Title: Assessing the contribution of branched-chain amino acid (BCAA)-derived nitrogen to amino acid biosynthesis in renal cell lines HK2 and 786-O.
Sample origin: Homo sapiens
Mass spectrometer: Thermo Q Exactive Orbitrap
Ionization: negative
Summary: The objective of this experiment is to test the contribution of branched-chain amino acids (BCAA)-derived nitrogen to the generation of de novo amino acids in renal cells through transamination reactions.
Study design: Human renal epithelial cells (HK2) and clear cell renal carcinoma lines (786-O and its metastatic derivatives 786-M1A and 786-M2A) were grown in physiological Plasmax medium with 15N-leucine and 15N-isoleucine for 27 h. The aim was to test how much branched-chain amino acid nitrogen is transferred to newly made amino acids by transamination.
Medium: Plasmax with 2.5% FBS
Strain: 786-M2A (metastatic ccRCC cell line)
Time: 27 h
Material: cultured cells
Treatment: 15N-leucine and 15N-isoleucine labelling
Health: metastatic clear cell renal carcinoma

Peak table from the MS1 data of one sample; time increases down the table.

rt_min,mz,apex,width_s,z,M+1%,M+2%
10.71,261.028,1.3e5,11,-,-,-
10.71,249.170,1.2e5,44,-,-,-
10.71,562.034,1.0e5,12,-,-,-
10.73,125.900,6.5e5,13,-,-,-
10.73,134.865,4.6e5,4,-,-,-
10.73,183.970,2.9e5,20,-,-,-
10.73,134.894,2.4e5,4,-,-,-
10.73,107.050,1.7e5,95,-,-,-
10.73,158.126,1.4e5,405,-,-,-
10.73,565.095,1.3e5,10,-,-,-
10.73,100.040,1.0e5,33,-,-,-
10.73,302.099,8.9e4,9,-,-,-
10.75,236.030,5.4e5,12,-,-,-
10.75,383.083,5.0e5,11,-,-,-
10.75,261.072,3.9e5,11,-,-,-
10.75,361.101,2.9e5,9,-,-,-
10.75,684.082,2.4e5,11,1,43,-
10.75,243.061,1.8e5,10,-,-,-
10.75,215.960,1.7e5,13,-,-,-
10.75,429.103,1.7e5,8,-,-,-
10.75,359.044,1.6e5,11,-,-,-
10.75,384.080,1.4e5,8,-,-,-
10.75,574.099,1.4e5,6,-,-,-
10.75,451.085,1.4e5,8,-,-,-
10.75,552.118,1.2e5,5,-,-,-
10.75,507.093,9.1e4,9,-,-,-
10.77,121.029,8.9e5,64,-,-,-
10.77,191.019,6.1e5,34,-,-,-
10.77,225.099,2.5e5,10,-,-,-
10.77,405.064,1.4e5,9,-,-,-
10.77,246.967,1.4e5,9,-,-,-
10.77,195.050,1.2e5,11,-,-,-
10.77,117.055,9.6e4,14,-,-,-
10.77,184.001,9.0e4,20,-,-,-
10.77,245.102,8.0e4,14,-,-,-
10.77,221.800,8.0e4,8,-,-,-
10.77,168.050,7.4e4,33,-,-,-
10.80,320.010,9.9e5,12,-,-,-
10.80,103.999,7.1e5,31,-,-,-
10.80,388.013,4.7e5,10,-,-,-
10.80,95.980,4.2e5,29,-,-,-
10.80,321.007,2.7e5,12,-,-,-
10.80,471.104,2.7e5,13,1,22,-
10.80,189.076,1.3e5,28,-,-,-
10.80,398.985,1.2e5,13,-,-,-
10.80,205.832,1.0e5,46,-,-,-
10.80,412.031,8.4e4,8,-,-,-
10.80,318.021,8.2e4,11,-,-,-
10.80,264.160,7.0e4,9,-,-,-
10.80,233.029,5.7e4,6,-,-,-
10.82,397.987,3.1e5,12,-,-,-
10.82,76.970,2.7e5,10,-,-,-
10.82,196.866,2.1e5,42,-,-,-
10.82,322.007,1.1e5,8,-,-,-
10.82,155.071,8.8e4,13,-,-,-
10.82,173.045,8.6e4,25,-,-,-
10.82,465.990,8.5e4,8,-,-,-
10.82,157.050,8.2e4,16,-,-,-
10.82,78.958,7.8e4,6,-,-,-
10.82,620.120,7.6e4,6,-,-,-
10.82,329.123,6.9e4,9,-,-,-
10.82,240.044,6.3e4,9,-,-,-
10.82,360.041,6.3e4,5,-,-,-
10.82,94.984,6.0e4,5,-,-,-
10.82,205.071,5.7e4,6,-,-,-
10.82,214.017,5.6e4,9,-,-,-
10.82,207.829,5.4e4,8,-,-,-
10.84,273.991,6.2e4,5,-,-,-
10.84,217.071,5.4e4,24,-,-,-
10.84,122.044,5.4e4,11,-,-,-
10.86,121.029,8.4e5,5,-,-,-
10.86,301.064,5.6e5,16,-,-,-
10.86,89.037,4.4e5,5,-,-,-
10.86,302.061,2.7e5,16,-,-,-
10.86,175.061,8.2e4,23,-,-,-
10.86,244.118,8.2e4,13,-,-,-
10.86,133.013,7.9e4,18,-,-,-
10.86,281.248,7.7e4,14,-,-,-
10.86,307.114,7.2e4,9,-,-,-
10.86,217.082,5.6e4,15,-,-,-
10.88,166.054,1.0e6,84,-,-,-
10.88,369.067,1.8e5,9,-,-,-
10.88,242.103,8.2e4,40,-,-,-
10.88,184.061,7.3e4,27,-,-,-
10.90,132.024,4.4e5,10,-,-,-
10.90,478.066,8.6e4,10,-,-,-
10.90,141.923,5.9e4,11,-,-,-
10.92,187.987,2.3e5,13,-,-,-
10.92,323.046,1.7e5,13,-,-,-
10.92,309.031,1.4e5,11,-,-,-
10.92,86.025,8.1e4,9,-,-,-
10.92,216.012,7.7e4,9,-,-,-
10.92,187.061,7.0e4,33,-,-,-
10.92,385.969,6.9e4,6,-,-,-
10.92,265.067,6.8e4,7,-,-,-
10.92,479.063,5.9e4,4,-,-,-
10.92,324.043,5.9e4,11,-,-,-
10.92,198.864,5.5e4,14,-,-,-
10.94,165.019,9.3e5,81,-,-,-
10.94,288.046,7.1e5,13,1,8,-
